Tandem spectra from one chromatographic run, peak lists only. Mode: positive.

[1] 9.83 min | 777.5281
mz_values = [433.3077, 434.3109, 492.3233, 493.3262, 505.3304, 506.3300, 605.4164, 606.4245, 661.4413, 777.5244]
intensity_values = [100, 33, 27, 11, 19, 11, 26, 12, 11, 17]

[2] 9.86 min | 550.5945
mz_values = [211.2045, 267.2693, 268.2663, 270.3187, 284.3311, 296.3313, 300.3333, 356.3895, 534.6060, 548.6135]
intensity_values = [19, 96, 21, 27, 26, 100, 26, 28, 29, 26]

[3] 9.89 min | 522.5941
mz_values = [268.2975, 270.3168, 282.3113, 296.3295, 300.3225, 312.3634, 328.3602, 507.5619, 520.5753, 522.5919]
intensity_values = [5, 5, 4, 3, 3, 3, 15, 4, 8, 100]

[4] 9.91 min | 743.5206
mz_values = [247.1300, 335.2189, 431.2915, 433.3087, 434.3099, 490.3096, 497.2778, 655.4385, 656.4348, 701.4304]
intensity_values = [29, 50, 51, 100, 26, 16, 17, 70, 28, 18]

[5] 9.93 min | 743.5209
mz_values = [335.2179, 377.3222, 431.2860, 432.2870, 433.3033, 490.2976, 497.2706, 503.3011, 655.4248, 743.5194]
intensity_values = [52, 41, 97, 39, 58, 60, 100, 39, 71, 38]

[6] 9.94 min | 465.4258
mz_values = [137.1333, 139.1128, 183.1719, 267.2632, 310.3581, 338.3664, 340.3912, 356.3856, 462.4296, 465.4256]
intensity_values = [2, 1, 3, 3, 2, 3, 4, 4, 2, 100]

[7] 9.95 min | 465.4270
mz_values = [183.1689, 194.0912, 267.2639, 338.3792, 340.4012, 356.3891, 407.2513, 462.4200, 463.2982, 465.4254]
intensity_values = [1, 1, 1, 4, 2, 4, 1, 1, 1, 100]

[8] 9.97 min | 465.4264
mz_values = [268.2981, 297.2402, 319.1831, 338.3462, 338.3777, 340.3889, 356.3896, 427.2834, 462.4159, 465.4289]
intensity_values = [2, 1, 1, 1, 5, 2, 3, 1, 1, 100]

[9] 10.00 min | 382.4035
mz_values = [109.1029, 116.1100, 145.0900, 166.1545, 320.3386, 340.3833, 364.3692, 379.4036, 380.4209, 382.4019]
intensity_values = [3, 3, 1, 1, 1, 1, 1, 2, 22, 100]

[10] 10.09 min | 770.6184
mz_values = [236.1479, 474.3781, 514.3755, 515.3712, 640.4786, 641.4774, 736.6050, 737.6147, 752.6072, 753.6062]
intensity_values = [51, 61, 70, 38, 48, 25, 71, 32, 100, 41]

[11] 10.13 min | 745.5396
mz_values = [247.1261, 335.2217, 433.3051, 434.3075, 435.3241, 492.3212, 505.3050, 657.4454, 658.4546, 745.5487]
intensity_values = [6, 16, 100, 32, 8, 7, 5, 45, 20, 12]

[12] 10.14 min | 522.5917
mz_values = [239.2335, 244.2651, 254.2905, 270.2742, 270.3211, 284.3357, 285.3281, 296.3346, 328.3539, 520.5651]
intensity_values = [57, 33, 57, 43, 61, 43, 50, 47, 100, 73]

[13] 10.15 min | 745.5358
mz_values = [247.1309, 335.2161, 433.3039, 434.3055, 435.3155, 492.3091, 505.3245, 657.4449, 658.4341, 745.5274]
intensity_values = [5, 15, 100, 30, 7, 13, 8, 32, 13, 9]

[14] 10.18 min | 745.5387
mz_values = [335.2168, 433.3057, 434.3075, 492.3188, 505.3278, 616.4457, 617.4449, 657.4465, 658.4465, 745.5317]
intensity_values = [13, 100, 32, 21, 15, 18, 9, 15, 9, 8]

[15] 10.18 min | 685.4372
mz_values = [685.4359]
intensity_values = [100]

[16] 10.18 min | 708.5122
mz_values = [439.2024, 495.2662, 496.2685, 551.3292, 552.3314, 607.3923, 608.3957, 609.4033, 663.4550, 664.4563]
intensity_values = [15, 86, 23, 100, 38, 84, 31, 8, 45, 23]

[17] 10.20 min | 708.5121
mz_values = [439.2055, 495.2675, 496.2683, 551.3297, 552.3343, 607.3926, 608.3955, 609.3998, 663.4528, 664.4554]
intensity_values = [18, 100, 30, 97, 38, 83, 38, 8, 47, 20]

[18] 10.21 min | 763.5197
mz_values = [97.0760, 98.0717, 100.0814, 101.0127, 101.0728, 102.0738, 102.1288, 332.1677, 496.2272, 551.3016]
intensity_values = [4, 5, 3, 2, 100, 12, 63, 2, 2, 5]

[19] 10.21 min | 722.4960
mz_values = [439.2046, 495.2647, 496.2662, 551.3292, 552.3339, 607.3906, 608.3964, 663.4523, 664.4593, 685.4358]
intensity_values = [10, 53, 16, 55, 20, 42, 15, 18, 7, 100]

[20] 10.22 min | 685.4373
mz_values = [685.4368]
intensity_values = [100]

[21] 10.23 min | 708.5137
mz_values = [439.2030, 495.2669, 496.2693, 551.3289, 552.3316, 607.3925, 608.3964, 609.3988, 663.4556, 664.4570]
intensity_values = [18, 100, 42, 99, 28, 68, 34, 7, 44, 18]

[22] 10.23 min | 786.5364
mz_values = [123.0924, 124.0891, 125.0850, 495.2723, 496.2716, 551.3308, 552.3428, 607.4001, 608.3932, 663.4563]
intensity_values = [14, 100, 22, 18, 6, 26, 11, 27, 8, 8]

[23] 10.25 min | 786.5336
mz_values = [122.0955, 123.0931, 124.0876, 125.0828, 495.2667, 551.3295, 552.3391, 607.3912, 608.3956, 663.4556]
intensity_values = [8, 12, 100, 11, 13, 19, 6, 17, 11, 9]

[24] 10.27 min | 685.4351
mz_values = [685.4366]
intensity_values = [100]

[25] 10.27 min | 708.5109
mz_values = [439.2044, 495.2659, 496.2688, 551.3286, 552.3322, 553.3347, 607.3915, 608.3935, 663.4561, 664.4603]
intensity_values = [18, 95, 28, 100, 33, 7, 80, 30, 40, 18]

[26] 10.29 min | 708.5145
mz_values = [439.2018, 495.2687, 496.2686, 551.3298, 552.3310, 553.3314, 607.3939, 608.3953, 663.4530, 664.4558]
intensity_values = [19, 100, 33, 91, 34, 6, 72, 29, 46, 15]

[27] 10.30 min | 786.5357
mz_values = [122.0990, 123.0930, 124.0878, 124.1315, 125.0799, 184.0693, 551.3190, 607.3967, 664.4527, 720.6404]
intensity_values = [5, 10, 100, 5, 18, 7, 10, 6, 5, 8]

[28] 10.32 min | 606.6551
mz_values = [267.2643, 282.3109, 284.3266, 296.3391, 323.3307, 328.3597, 352.3909, 353.3926, 604.6689, 606.6552]
intensity_values = [12, 3, 3, 4, 8, 3, 6, 4, 5, 100]

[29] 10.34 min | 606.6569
mz_values = [267.2683, 268.2696, 284.3300, 296.3251, 323.3309, 352.3914, 356.3854, 604.6351, 604.6730, 606.6580]
intensity_values = [8, 6, 7, 5, 7, 3, 5, 5, 4, 100]

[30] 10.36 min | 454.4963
mz_values = [212.2397, 282.3122, 283.3212, 284.3284, 300.3254, 301.3318, 302.3319, 324.3277, 452.5192, 454.4908]
intensity_values = [5, 52, 21, 37, 100, 7, 6, 9, 11, 14]

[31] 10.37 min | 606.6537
mz_values = [267.2690, 282.3138, 284.3294, 296.3354, 323.3270, 328.3595, 340.3869, 352.3904, 604.6489, 606.6542]
intensity_values = [11, 6, 4, 8, 11, 4, 4, 4, 5, 100]

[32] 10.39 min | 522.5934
mz_values = [239.2360, 268.2990, 270.3149, 282.3174, 296.3336, 328.3557, 352.3574, 370.3673, 520.5685, 522.5916]
intensity_values = [7, 4, 10, 4, 5, 9, 8, 4, 5, 100]

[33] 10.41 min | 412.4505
mz_values = [240.2719, 282.3198, 284.3342, 285.3310, 300.3269, 338.3796, 340.3923, 341.3936, 352.3872, 410.4718]
intensity_values = [11, 56, 50, 13, 69, 35, 81, 17, 11, 100]

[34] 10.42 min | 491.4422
mz_values = [107.0835, 111.0840, 173.0140, 239.2316, 242.2798, 279.1493, 284.3146, 491.4438]
intensity_values = [12, 10, 11, 9, 19, 11, 10, 100]

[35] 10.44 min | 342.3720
mz_values = [240.2659, 254.2841, 255.2878, 256.2986, 272.2930, 273.2956, 282.3129, 283.3200, 340.3952, 342.3752]
intensity_values = [6, 100, 16, 7, 47, 6, 11, 6, 18, 9]

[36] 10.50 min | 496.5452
mz_values = [212.2316, 242.2864, 282.3130, 283.3163, 284.3300, 300.3233, 301.3266, 338.3778, 356.3846, 494.5659]
intensity_values = [5, 7, 22, 5, 18, 24, 6, 10, 9, 100]

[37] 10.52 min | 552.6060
mz_values = [267.2671, 268.2728, 272.2908, 296.3292, 338.3801, 356.3842, 357.3951, 534.5934, 550.6199, 552.6031]
intensity_values = [21, 10, 7, 42, 6, 35, 10, 9, 100, 71]

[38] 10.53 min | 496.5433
mz_values = [240.2675, 282.3141, 284.3352, 300.3234, 301.3234, 338.3458, 338.3767, 356.3833, 494.4789, 494.5642]
intensity_values = [3, 20, 13, 29, 3, 4, 7, 11, 4, 100]

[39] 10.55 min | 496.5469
mz_values = [270.3117, 282.3159, 283.3300, 284.3308, 285.3350, 300.3245, 301.3289, 339.3879, 356.3821, 494.5650]
intensity_values = [6, 25, 7, 21, 5, 26, 11, 5, 6, 100]

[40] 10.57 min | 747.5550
mz_values = [333.2068, 367.1873, 433.3070, 434.3135, 435.3116, 492.3214, 493.3231, 505.3259, 506.3283, 747.5528]
intensity_values = [21, 12, 100, 46, 13, 36, 18, 31, 12, 35]

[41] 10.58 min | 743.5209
mz_values = [307.1683, 333.2031, 334.2017, 377.3198, 378.3245, 433.3077, 434.3097, 492.3195, 617.4163, 743.5320]
intensity_values = [6, 43, 7, 8, 10, 100, 30, 10, 7, 23]

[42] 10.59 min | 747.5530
mz_values = [433.3045, 434.3091, 435.3079, 492.3167, 493.3169, 505.3285, 576.4074, 617.4143, 618.4202, 747.5524]
intensity_values = [100, 39, 14, 28, 12, 21, 6, 46, 21, 28]

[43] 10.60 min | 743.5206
mz_values = [333.1988, 334.2051, 377.3189, 378.3243, 433.3063, 434.3056, 492.3110, 505.3386, 617.4150, 743.5206]
intensity_values = [14, 8, 10, 6, 100, 14, 5, 7, 36, 17]

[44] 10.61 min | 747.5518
mz_values = [207.0975, 433.3073, 434.3112, 435.3128, 492.3188, 505.3245, 617.4191, 618.4180, 619.4243, 747.5477]
intensity_values = [9, 100, 31, 5, 4, 4, 62, 26, 6, 20]

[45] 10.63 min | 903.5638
mz_values = [460.2239, 492.2507, 519.2406, 520.2460, 521.2482, 575.2664, 606.2830, 607.2871, 886.5586, 903.5646]
intensity_values = [20, 25, 33, 100, 36, 17, 89, 32, 20, 93]

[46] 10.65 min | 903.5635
mz_values = [460.2233, 492.2497, 519.2381, 520.2469, 521.2485, 606.2831, 607.2861, 635.2841, 886.5612, 903.5662]
intensity_values = [19, 22, 34, 95, 37, 100, 37, 17, 22, 90]

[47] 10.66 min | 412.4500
mz_values = [254.2851, 282.3148, 284.3304, 300.3268, 338.3751, 339.3756, 356.3861, 357.3933, 358.3964, 410.4606]
intensity_values = [6, 5, 9, 12, 15, 4, 100, 21, 4, 13]

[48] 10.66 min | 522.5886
mz_values = [268.2981, 270.2805, 270.3131, 282.3195, 284.3311, 328.3585, 352.3575, 370.3639, 520.5776, 522.5923]
intensity_values = [7, 8, 8, 4, 4, 8, 6, 7, 11, 100]

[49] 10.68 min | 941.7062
mz_values = [629.4739, 701.5031, 740.5842, 765.5229, 766.5342, 835.6073, 836.6150, 853.6157, 854.6172, 941.7055]
intensity_values = [33, 31, 25, 83, 38, 32, 30, 100, 48, 27]

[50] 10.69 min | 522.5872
mz_values = [268.2640, 270.3163, 284.3329, 296.3304, 328.3568, 352.3570, 356.3929, 370.3678, 520.5825, 522.5934]
intensity_values = [4, 7, 6, 10, 8, 5, 4, 10, 16, 100]

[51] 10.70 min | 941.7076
mz_values = [335.2175, 629.4691, 683.4827, 701.5052, 765.5218, 835.6075, 836.6099, 853.6152, 854.6188, 941.7128]
intensity_values = [35, 32, 29, 45, 60, 53, 50, 100, 53, 32]

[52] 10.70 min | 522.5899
mz_values = [138.1356, 270.2723, 270.3159, 282.3145, 284.3269, 286.3131, 298.3117, 328.3569, 520.5762, 522.5909]
intensity_values = [4, 5, 4, 9, 3, 4, 4, 9, 7, 100]

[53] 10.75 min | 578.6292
mz_values = [270.3124, 284.3304, 296.3313, 300.3311, 323.3323, 326.3757, 327.3895, 562.6367, 576.6455, 578.6354]
intensity_values = [13, 6, 19, 8, 6, 7, 5, 7, 27, 100]

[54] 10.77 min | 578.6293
mz_values = [267.2676, 270.3157, 282.3118, 284.3272, 295.2945, 300.3254, 324.3558, 326.3796, 576.6539, 578.6335]
intensity_values = [9, 6, 7, 5, 11, 8, 6, 7, 13, 100]

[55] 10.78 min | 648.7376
mz_values = [97.0791, 99.0860, 191.1070, 253.1112, 257.1216, 328.3615, 338.3706, 340.3914, 646.7123, 648.7337]
intensity_values = [6, 6, 28, 6, 7, 13, 8, 9, 6, 100]

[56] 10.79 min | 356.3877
mz_values = [226.2552, 254.2799, 268.3028, 270.3223, 282.3104, 300.3132, 310.3465, 354.3646, 354.4088, 356.3890]
intensity_values = [4, 6, 4, 3, 6, 3, 16, 6, 100, 6]

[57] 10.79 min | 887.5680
mz_values = [450.2819, 515.2386, 575.2640, 593.2599, 797.6224, 798.6389, 827.5486, 867.7065, 868.7006, 887.5680]
intensity_values = [4, 4, 4, 4, 13, 4, 6, 5, 4, 100]

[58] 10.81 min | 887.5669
mz_values = [449.2874, 515.2460, 575.2594, 593.2748, 797.6318, 798.6301, 827.5442, 828.5533, 885.7145, 887.5682]
intensity_values = [3, 4, 5, 3, 5, 3, 7, 3, 4, 100]

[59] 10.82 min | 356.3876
mz_values = [198.2240, 268.2972, 269.2580, 272.2978, 297.3272, 300.3258, 310.3441, 311.3412, 312.3447, 354.4072]
intensity_values = [7, 4, 3, 9, 3, 8, 25, 4, 5, 100]

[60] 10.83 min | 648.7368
mz_values = [123.1089, 221.0965, 283.3356, 328.3494, 338.3740, 340.3793, 356.4007, 646.6870, 646.7349, 648.7334]
intensity_values = [5, 5, 6, 22, 5, 6, 7, 6, 13, 100]

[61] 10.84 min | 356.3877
mz_values = [226.2543, 230.2578, 240.2700, 254.2829, 268.2991, 300.3195, 310.3495, 311.3522, 354.3353, 354.4091]
intensity_values = [4, 3, 4, 4, 9, 4, 33, 11, 6, 100]

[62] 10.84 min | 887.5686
mz_values = [265.1391, 317.2000, 461.3593, 575.2677, 715.6013, 797.6335, 798.6169, 827.5554, 868.6952, 887.5683]
intensity_values = [4, 4, 6, 5, 4, 21, 11, 6, 4, 100]

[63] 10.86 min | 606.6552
mz_values = [109.1012, 267.2679, 296.3296, 323.3271, 328.3554, 352.3906, 356.3873, 590.6652, 604.6459, 606.6538]
intensity_values = [3, 6, 9, 7, 6, 5, 4, 4, 5, 100]

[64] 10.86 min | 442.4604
mz_values = [300.3231, 301.3286, 338.3765, 339.3835, 340.3907, 341.3870, 356.3846, 357.3848, 424.4548, 439.4885]
intensity_values = [47, 9, 100, 20, 71, 9, 68, 14, 21, 17]

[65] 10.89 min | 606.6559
mz_values = [267.2640, 268.2650, 270.3121, 284.3314, 296.3340, 323.3277, 340.3878, 352.3901, 604.6779, 606.6541]
intensity_values = [6, 3, 3, 6, 6, 5, 4, 5, 3, 100]

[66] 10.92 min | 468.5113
mz_values = [267.2686, 272.2941, 273.2924, 296.2943, 297.2944, 300.3262, 314.3021, 315.3061, 356.3929, 466.5350]
intensity_values = [25, 96, 25, 100, 35, 16, 80, 16, 17, 52]

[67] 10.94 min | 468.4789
mz_values = [214.2487, 272.2953, 296.2920, 297.2970, 298.3088, 300.3217, 314.3038, 340.3942, 466.4880, 466.5343]
intensity_values = [11, 84, 100, 32, 11, 20, 45, 14, 11, 61]

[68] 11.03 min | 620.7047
mz_values = [289.9378, 300.3267, 368.3858, 415.9767, 477.9874, 540.0064, 541.0122, 558.0105, 618.6766, 620.7045]
intensity_values = [5, 19, 5, 5, 6, 14, 5, 7, 10, 100]

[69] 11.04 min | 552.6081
mz_values = [267.2660, 296.3297, 297.3347, 338.3803, 340.3899, 356.3887, 357.3934, 534.5978, 550.5992, 552.6049]
intensity_values = [23, 22, 9, 11, 11, 54, 18, 12, 100, 69]

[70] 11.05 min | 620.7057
mz_values = [300.3265, 301.3396, 351.9586, 353.9604, 413.9734, 477.9845, 540.0021, 558.0095, 618.6849, 620.7050]
intensity_values = [15, 4, 3, 3, 4, 7, 17, 3, 7, 100]

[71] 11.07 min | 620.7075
mz_values = [300.3257, 301.3236, 393.9634, 413.9796, 475.9794, 477.9893, 540.0089, 558.0021, 618.6870, 620.7039]
intensity_values = [19, 4, 5, 4, 4, 5, 12, 5, 6, 100]

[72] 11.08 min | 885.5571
mz_values = [477.3703, 515.2481, 574.4164, 575.2834, 593.2651, 647.5076, 755.5923, 756.6132, 758.6812, 885.5554]
intensity_values = [2, 3, 3, 3, 3, 3, 3, 4, 3, 100]

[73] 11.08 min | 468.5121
mz_values = [267.2722, 272.2930, 273.2975, 280.2993, 298.3114, 300.3241, 301.3236, 316.3232, 338.3908, 466.5341]
intensity_values = [14, 59, 17, 13, 42, 33, 16, 16, 12, 100]

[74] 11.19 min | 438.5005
mz_values = [96.0886, 153.0535, 183.0953, 184.2072, 272.0032, 338.3699, 421.2543, 436.2525, 436.4742, 438.5004]
intensity_values = [5, 5, 5, 6, 5, 7, 5, 5, 15, 100]

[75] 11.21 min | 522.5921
mz_values = [254.2807, 268.2994, 270.3134, 284.3294, 298.2882, 300.3208, 356.3988, 507.5709, 520.5729, 522.5944]
intensity_values = [4, 6, 10, 4, 3, 4, 4, 3, 9, 100]

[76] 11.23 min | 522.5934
mz_values = [239.2333, 268.2971, 270.3129, 282.3147, 284.3344, 296.3340, 300.3104, 356.3936, 520.5720, 522.5913]
intensity_values = [3, 5, 7, 3, 3, 8, 2, 3, 8, 100]

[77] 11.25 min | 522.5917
mz_values = [239.2363, 256.3046, 268.2982, 270.2784, 270.3145, 271.3194, 282.3151, 296.3275, 520.5735, 522.5936]
intensity_values = [10, 5, 6, 4, 9, 3, 4, 4, 5, 100]

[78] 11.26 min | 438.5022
mz_values = [158.1536, 179.0651, 186.2251, 193.0024, 314.3401, 338.3773, 340.3950, 352.3940, 436.4821, 438.5007]
intensity_values = [6, 7, 7, 5, 5, 14, 13, 7, 15, 100]

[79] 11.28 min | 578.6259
mz_values = [282.3145, 284.3347, 300.3234, 301.3313, 312.3635, 326.3734, 338.3769, 347.2086, 576.6406, 578.6268]
intensity_values = [8, 7, 9, 7, 8, 7, 14, 8, 37, 100]

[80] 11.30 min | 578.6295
mz_values = [97.1036, 239.2373, 270.3145, 296.3292, 300.3268, 326.3758, 352.3886, 562.5867, 576.6386, 578.6265]
intensity_values = [7, 8, 7, 11, 11, 12, 8, 9, 12, 100]

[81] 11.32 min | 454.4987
mz_values = [254.2819, 282.3190, 283.3193, 284.3351, 285.3388, 286.3399, 300.3272, 338.3777, 354.3664, 452.5166]
intensity_values = [7, 16, 9, 22, 10, 6, 12, 9, 6, 100]

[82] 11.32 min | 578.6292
mz_values = [109.1020, 271.3177, 296.3025, 296.3345, 300.3262, 326.3781, 562.6286, 576.6084, 576.6520, 578.6275]
intensity_values = [7, 8, 6, 10, 8, 9, 7, 7, 7, 100]

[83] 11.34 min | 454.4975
mz_values = [200.2359, 254.2875, 279.0854, 282.3127, 284.3287, 285.3313, 300.3242, 350.3765, 452.4583, 452.5169]
intensity_values = [10, 10, 7, 9, 20, 7, 9, 7, 8, 100]

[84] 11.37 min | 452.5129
mz_values = [254.2828, 282.3138, 284.3319, 300.3295, 301.3349, 338.3792, 340.3954, 363.0871, 450.5136, 452.5183]
intensity_values = [7, 4, 10, 9, 3, 5, 4, 4, 5, 100]

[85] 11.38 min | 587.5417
mz_values = [223.1508, 282.3216, 323.3300, 551.6126]
intensity_values = [67, 76, 56, 100]

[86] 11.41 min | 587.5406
mz_values = [203.1083, 219.1569, 270.3384, 280.3007, 284.3508, 363.2775, 585.2664, 585.5836]
intensity_values = [99, 77, 80, 100, 88, 90, 96, 78]

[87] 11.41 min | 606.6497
mz_values = [267.2711, 284.3292, 296.3243, 299.2988, 324.3423, 328.3570, 352.3738, 604.6190, 604.6811, 606.6532]
intensity_values = [12, 5, 6, 5, 8, 9, 6, 7, 6, 100]

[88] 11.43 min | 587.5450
mz_values = [124.0955, 279.1112, 294.3086, 338.3752, 340.3978, 356.3745, 539.9324, 574.1160, 584.6245, 587.5533]
intensity_values = [2, 1, 1, 1, 2, 1, 1, 1, 1, 100]

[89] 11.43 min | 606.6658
mz_values = [267.2582, 282.2688, 282.3104, 284.3154, 296.3029, 296.3189, 323.3124, 340.3801, 352.3917, 604.6282]
intensity_values = [81, 69, 44, 55, 46, 52, 57, 72, 100, 59]

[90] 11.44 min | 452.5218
mz_values = [201.2462, 228.2682, 284.3271, 300.3211, 325.3610, 338.3741, 339.3734, 340.3937, 382.3551, 450.5140]
intensity_values = [23, 28, 73, 47, 23, 100, 24, 26, 25, 33]

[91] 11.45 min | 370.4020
mz_values = [216.2314, 254.2810, 268.2963, 282.3138, 283.3173, 284.3293, 300.3238, 301.3289, 338.3756, 370.3999]
intensity_values = [8, 4, 4, 100, 18, 10, 54, 10, 9, 10]

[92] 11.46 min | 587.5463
mz_values = [109.1043, 195.0848, 278.2911, 282.3245, 339.1341, 340.4000, 529.0998, 584.6145, 585.5816, 587.5476]
intensity_values = [1, 1, 1, 1, 1, 3, 1, 1, 1, 100]

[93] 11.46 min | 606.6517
mz_values = [267.2315, 267.2781, 282.2933, 295.3139, 296.3352, 323.2981, 323.3338, 340.3947, 604.6667, 606.6578]
intensity_values = [4, 4, 4, 3, 5, 4, 6, 8, 4, 100]

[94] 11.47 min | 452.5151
mz_values = [200.2341, 228.2677, 282.3180, 284.3320, 300.3131, 338.3733, 339.3749, 448.3069, 450.4935, 452.5188]
intensity_values = [5, 6, 9, 10, 7, 12, 6, 4, 6, 100]

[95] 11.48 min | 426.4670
mz_values = [256.3043, 282.3117, 284.3266, 300.3279, 301.3252, 338.3803, 339.3728, 356.3867, 424.4238, 424.4860]
intensity_values = [4, 6, 8, 27, 4, 27, 6, 23, 8, 100]

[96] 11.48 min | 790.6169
mz_values = [146.0161, 373.2427, 420.2717, 421.2701, 494.4017, 722.6213, 723.6273, 723.8605, 724.6161, 787.7272]
intensity_values = [6, 3, 25, 8, 3, 100, 52, 3, 15, 5]

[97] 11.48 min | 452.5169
mz_values = [225.1686, 284.3283, 300.3200, 310.3512, 324.3601, 328.3504, 338.3809, 450.4536, 450.4956, 452.5155]
intensity_values = [4, 7, 3, 6, 4, 5, 13, 5, 9, 100]

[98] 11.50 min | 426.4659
mz_values = [172.2056, 282.3140, 300.3260, 301.3292, 338.3784, 339.3747, 356.3864, 357.3959, 424.4879, 426.4597]
intensity_values = [8, 7, 59, 14, 61, 18, 35, 16, 100, 11]

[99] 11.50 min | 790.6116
mz_values = [124.0695, 307.2362, 314.1929, 420.2675, 421.2738, 467.3674, 722.6403, 723.6395, 724.6442, 725.6268]
intensity_values = [7, 3, 3, 34, 8, 4, 100, 45, 26, 3]

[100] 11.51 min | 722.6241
mz_values = [169.1269, 185.1237, 186.1196, 225.1072, 356.3913, 495.5899, 604.5578, 685.4408, 719.4755, 722.6260]
intensity_values = [8, 6, 7, 6, 10, 5, 6, 11, 5, 100]

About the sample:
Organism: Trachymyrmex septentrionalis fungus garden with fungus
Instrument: maXis
Sample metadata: strain: JKS1884; extract: dichloromethane-methanol 2:1; method: C18 reverse phase, ESI positive, maXis Q-TOF; material: fungus garden
Title: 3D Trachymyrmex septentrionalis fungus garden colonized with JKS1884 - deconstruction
